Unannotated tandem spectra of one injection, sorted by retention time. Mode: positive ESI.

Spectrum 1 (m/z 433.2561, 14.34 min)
119.0883 0.052
144.9750 0.064
157.0179 0.113
162.1062 0.075
163.1110 0.051
163.9888 0.054
169.9854 0.051
174.9909 0.049
184.0702 0.085
185.0685 0.062
189.0890 0.075
191.0341 0.057
229.0377 0.054
237.1132 0.049
243.2122 0.051
249.1506 0.072
265.0735 0.056
278.0781 0.047
279.1188 0.095
303.0988 0.052
320.1237 0.052
359.2525 0.052
367.1542 0.054
372.2076 0.046
377.1324 0.049
385.2305 0.052
387.2437 0.057
391.7052 0.060
392.2800 0.054
412.3645 0.060
421.0106 0.047
425.9917 0.067
426.2825 0.060
430.3704 0.069
431.3928 0.056
433.2560 1.000

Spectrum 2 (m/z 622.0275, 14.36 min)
111.0562 0.042
183.0645 0.074
185.9454 0.039
191.9590 0.039
197.0013 0.043
228.8969 0.042
237.1010 0.041
250.9167 0.051
253.9445 0.037
262.2543 0.117
264.2655 0.162
269.9336 0.101
274.9262 0.073
276.0973 0.041
280.2520 0.042
289.9406 0.039
294.9384 0.039
334.9265 0.065
339.3442 0.039
373.1410 0.041
393.2321 0.041
443.0277 0.054
455.9906 0.079
473.5640 0.038
475.9925 0.055
477.9981 0.065
540.0108 0.104
587.2827 0.045
602.5837 0.122
603.5890 0.075
604.6225 0.046
619.3559 0.130
619.3994 0.211
619.4479 0.047
620.3958 0.088
622.0273 1.000

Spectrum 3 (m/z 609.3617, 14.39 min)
83.0586 0.013
97.0992 0.016
139.0350 0.014
141.0475 0.013
155.0314 0.027
168.9904 0.015
179.1074 0.016
183.0621 0.012
187.0047 0.017
194.1187 0.013
197.0775 0.014
199.0557 0.013
216.1013 0.013
227.1234 0.027
232.1144 0.017
265.0954 0.013
267.1248 0.018
272.1497 0.014
280.1237 0.013
282.2788 0.020
286.1988 0.016
293.2045 0.015
305.1271 0.014
310.3039 0.015
367.2047 0.014
387.3245 0.017
453.1748 0.014
464.1832 0.015
468.3573 0.014
491.2349 0.013
535.6855 0.019
555.0407 0.015
587.5453 0.014
606.3211 0.026
607.5827 0.015
609.3615 1.000

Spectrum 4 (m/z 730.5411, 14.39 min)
86.0966 0.054
124.9987 0.065
166.0597 0.020
184.0738 1.000
185.0748 0.075
337.2738 0.086
338.2772 0.025
339.2921 0.023
393.2990 0.030
587.5361 0.039
727.5819 0.029
727.6183 0.021
730.5368 0.238

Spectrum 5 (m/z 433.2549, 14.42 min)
82.9446 0.052
101.0655 0.059
132.9980 0.061
134.9928 0.070
138.1335 0.079
139.0030 0.050
148.0738 0.077
154.1248 0.068
163.1486 0.054
170.9906 0.054
171.0322 0.074
179.1120 0.063
181.1229 0.101
184.0695 0.112
185.0439 0.117
192.1155 0.059
196.8459 0.072
205.0199 0.056
235.0338 0.052
239.0345 0.088
243.1195 0.052
245.0807 0.054
253.1429 0.061
268.0427 0.059
286.0220 0.058
291.0100 0.074
305.2035 0.059
321.0910 0.068
321.1361 0.067
339.1786 0.065
359.0251 0.061
363.1626 0.058
382.8367 0.054
398.7440 0.054
415.2739 0.050
433.2588 1.000

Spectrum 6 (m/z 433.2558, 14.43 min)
86.0956 0.061
90.9804 0.071
101.0716 0.045
122.1018 0.054
123.0803 0.061
132.9857 0.064
156.9583 0.062
166.0526 0.041
166.0962 0.106
169.9815 0.048
179.1105 0.046
189.0046 0.048
191.0005 0.056
191.1165 0.114
193.0497 0.055
207.1019 0.058
211.0100 0.048
211.0482 0.046
219.1322 0.041
229.0821 0.048
233.0209 0.042
239.0553 0.054
247.2287 0.069
249.0214 0.042
253.1500 0.068
267.0887 0.054
307.1487 0.061
319.2278 0.042
386.1944 0.051
389.1721 0.045
390.9840 0.054
402.2313 0.043
425.2959 0.048
430.3801 0.059
431.1964 0.120
433.2525 1.000

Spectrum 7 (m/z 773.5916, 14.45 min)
86.0960 0.051
124.9994 0.100
184.0731 1.000
185.0750 0.091
769.5903 0.058
770.5957 0.043
773.5906 0.081

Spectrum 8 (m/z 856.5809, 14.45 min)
85.1012 0.125
86.0951 0.178
97.0667 0.074
120.0889 0.079
121.1060 0.085
146.9825 0.395
147.1179 0.108
184.0737 0.554
197.1375 0.085
268.0002 0.081
284.0022 0.101
285.9666 0.071
295.9846 0.065
305.2133 0.065
305.9777 0.108
355.1717 0.063
477.2294 0.076
494.7271 0.076
511.2578 0.069
542.4992 0.078
619.4706 0.109
651.5442 0.139
673.5226 0.277
674.5123 0.256
675.5298 0.125
715.5956 0.067
723.9438 0.067
797.5229 0.171
798.5059 0.072
802.5562 0.071
836.6050 0.104
853.4935 0.113
853.6161 0.078
854.5274 0.083
854.6577 0.069
856.5876 1.000

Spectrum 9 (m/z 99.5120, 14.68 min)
78.9988 0.168
79.9971 0.031
83.9957 0.042
88.0044 0.461
89.0016 0.204
93.0021 0.050
97.0092 1.000
98.0066 0.196

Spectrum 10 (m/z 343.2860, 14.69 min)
88.0788 0.075
117.9561 0.061
124.9991 0.124
125.1341 0.059
132.9245 0.069
133.9294 0.061
144.9816 0.071
161.9803 0.073
184.0738 1.000
184.8589 0.069
185.0794 0.111
187.0097 0.059
191.1711 0.057
194.9926 0.063
209.8797 0.069
221.1346 0.076
222.8766 0.065
239.9911 0.061
240.2351 0.067
244.8681 0.071
245.0323 0.080
259.0103 0.057
261.8938 0.067
264.1971 0.067
264.2733 0.421
264.8930 0.059
265.2682 0.073
268.8744 0.059
278.8573 0.071
286.8930 0.094
321.8757 0.061
322.2603 0.076
322.9044 0.065
325.1136 0.090
327.0641 0.082
341.2005 0.090

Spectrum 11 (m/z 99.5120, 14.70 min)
78.9983 0.156
83.9964 0.044
88.0040 0.584
89.0016 0.146
93.0025 0.023
97.0094 1.000
98.0071 0.214

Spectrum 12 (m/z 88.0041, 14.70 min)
77.9376 0.114
78.9995 0.148
84.9468 0.049
88.0044 1.000

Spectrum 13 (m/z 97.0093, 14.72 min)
77.9427 0.198
78.9254 0.074
78.9976 0.074
87.0051 0.084
87.0259 0.090
87.0906 0.077
88.0043 0.792
88.9763 0.045
89.0055 0.087
92.9990 0.074
95.0139 0.092
97.0095 1.000

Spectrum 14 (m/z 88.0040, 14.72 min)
75.0036 0.232
76.9321 0.348
84.0017 0.431
85.0080 0.365
88.0032 1.000

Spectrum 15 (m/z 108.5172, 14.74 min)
76.9986 0.086
78.9973 0.077
81.9401 0.071
82.9978 0.100
83.9958 0.073
87.0038 0.603
88.0053 0.434
88.9295 0.047
89.0062 0.073
89.9049 0.084
89.9381 0.057
92.9468 0.063
94.0115 0.079
95.0114 0.083
96.0094 0.566
96.1082 0.100
97.0090 1.000
97.9492 0.081
98.0132 0.735
105.0122 0.073
105.9032 0.114
106.0140 0.365
107.0083 0.159

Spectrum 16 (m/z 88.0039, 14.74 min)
78.9988 0.307
83.9974 0.587
85.0226 0.874
88.0026 1.000

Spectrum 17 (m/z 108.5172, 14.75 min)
77.9981 0.287
78.9982 0.050
81.9390 0.041
81.9491 0.044
82.9974 0.100
84.9310 0.035
85.0219 0.045
86.0059 0.035
87.0044 0.763
87.0803 0.040
88.0040 0.270
88.9819 0.039
90.0053 0.039
95.0142 0.040
96.0089 1.000
96.0318 0.034
97.0101 0.344
98.0128 0.575
99.0137 0.099
105.0154 0.146
106.0150 0.143

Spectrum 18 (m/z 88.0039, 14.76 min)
74.9958 0.252
77.9975 0.197
82.9930 0.189
88.0026 1.000

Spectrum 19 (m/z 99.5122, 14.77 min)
78.9989 0.169
79.0186 0.035
83.9971 0.025
84.9942 0.025
85.0244 0.043
87.0042 0.242
88.0038 0.575
89.0016 0.103
94.0260 0.021
96.0089 0.269
97.0089 1.000
98.0074 0.242

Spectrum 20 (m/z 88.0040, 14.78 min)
77.9993 1.000
81.9386 0.180
82.9956 0.607
85.0217 0.251
86.0075 0.519
88.0041 0.634

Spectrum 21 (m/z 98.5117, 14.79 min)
77.9984 0.159
78.9980 0.028
82.9955 0.049
87.0040 0.853
88.0041 0.119
88.0253 0.028
95.0108 0.034
96.0092 1.000
97.0095 0.216

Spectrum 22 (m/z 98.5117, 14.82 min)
77.9982 0.156
79.0185 0.023
82.9966 0.047
86.0062 0.037
87.0036 1.000
88.0036 0.067
88.0229 0.041
95.0114 0.025
96.0089 0.834
97.0096 0.154

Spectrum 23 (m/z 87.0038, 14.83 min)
75.0104 0.165
76.0178 0.169
77.0010 0.214
81.9920 0.173
87.0048 1.000

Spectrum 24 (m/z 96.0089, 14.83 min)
81.0316 0.326
86.0050 1.000
87.0043 0.549
88.0212 0.083
96.0086 0.278

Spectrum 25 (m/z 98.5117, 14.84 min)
77.9984 0.192
82.9963 0.067
86.0055 0.029
87.0039 1.000
88.0047 0.052
95.0108 0.029
96.0091 0.771
97.0096 0.084

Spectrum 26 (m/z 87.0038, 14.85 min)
75.0084 0.363
77.0009 0.407
82.9938 0.398
84.0037 0.513
87.0038 1.000

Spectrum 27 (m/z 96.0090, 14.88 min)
84.0166 0.228
86.0056 0.747
87.0041 1.000
93.0199 0.208
96.0073 0.248

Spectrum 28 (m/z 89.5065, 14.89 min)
77.9985 0.155
82.9961 0.035
86.0054 0.028
87.0038 1.000
88.0045 0.021

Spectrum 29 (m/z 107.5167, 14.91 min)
77.0005 0.229
77.9981 0.106
79.0169 0.039
86.0059 1.000
87.0044 0.397
87.0298 0.044
88.9301 0.174
89.9617 0.061
90.8997 0.048
90.9484 0.060
93.0171 0.029
95.0110 0.281
95.9374 0.024
96.0071 0.170
96.0352 0.039
98.0123 0.046
99.9515 0.021
102.0224 0.040
104.0164 0.110
105.0130 0.025
105.0377 0.037

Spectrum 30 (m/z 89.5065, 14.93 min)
77.9982 0.114
82.9967 0.026
86.0055 0.023
87.0037 1.000
88.0048 0.024

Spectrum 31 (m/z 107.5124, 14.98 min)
77.0011 0.030
77.9984 0.232
81.9371 0.125
82.9966 0.059
86.0062 0.085
87.0038 1.000
88.9313 0.048
89.9385 0.029
90.9020 0.028
90.9481 0.067
96.0087 0.345
99.9478 0.084
100.9451 0.027

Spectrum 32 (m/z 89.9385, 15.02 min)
76.9317 0.108
77.0007 0.132
77.9986 0.746
79.0167 0.118
81.9377 0.394
82.9967 0.223
86.0069 0.108
87.0029 1.000
89.9385 0.289

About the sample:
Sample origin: Homo sapiens
Mass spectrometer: maXis 4G
Preparation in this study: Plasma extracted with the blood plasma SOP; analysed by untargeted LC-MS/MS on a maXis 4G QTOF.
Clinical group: healthy
Material: blood plasma
Dataset: Nobel twin study blood plasma
